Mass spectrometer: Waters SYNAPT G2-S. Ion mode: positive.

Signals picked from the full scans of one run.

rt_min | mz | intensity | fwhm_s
8.51 | 984.753 | 8.0e2 | 11
8.51 | 156.890 | 6.2e2 | 19
8.51 | 1168.523 | 6.0e2 | 9
8.53 | 156.042 | 2.1e3 | 155
8.53 | 1169.211 | 8.9e2 | 17
8.55 | 241.884 | 2.6e3 | 119
8.55 | 213.889 | 1.1e3 | 110
8.55 | 146.960 | 6.5e2 | 9
8.57 | 984.436 | 1.1e3 | 14
8.57 | 984.805 | 9.1e2 | 24
8.57 | 459.178 | 9.0e2 | 17
8.59 | 329.229 | 1.9e3 | 4
8.59 | 316.320 | 1.2e3 | 7
8.59 | 125.986 | 5.7e2 | 13
8.59 | 173.078 | 5.2e2 | 7
8.60 | 145.035 | 1.0e3 | 85
8.60 | 272.295 | 8.7e2 | 8
8.64 | 647.876 | 1.5e3 | 6
8.64 | 650.353 | 1.0e3 | 5
8.64 | 669.890 | 8.7e2 | 6
8.64 | 1181.910 | 7.6e2 | 17
8.64 | 420.187 | 6.0e2 | 32
8.66 | 562.301 | 2.5e3 | 8
8.66 | 625.863 | 2.4e3 | 8
8.66 | 557.346 | 2.4e3 | 6
8.66 | 603.850 | 2.4e3 | 8
8.66 | 584.316 | 2.2e3 | 8
8.66 | 579.359 | 1.7e3 | 8
8.66 | 606.328 | 1.7e3 | 7
8.66 | 592.300 | 1.6e3 | 6
8.66 | 601.372 | 1.6e3 | 7
8.66 | 570.289 | 1.6e3 | 7
8.66 | 567.811 | 1.4e3 | 6
8.66 | 628.341 | 1.4e3 | 7
8.66 | 614.315 | 1.2e3 | 5
8.66 | 636.328 | 9.7e2 | 5
8.66 | 611.837 | 9.6e2 | 5
8.66 | 623.887 | 8.4e2 | 5
8.66 | 439.144 | 8.0e2 | 80
8.66 | 645.398 | 7.4e2 | 5
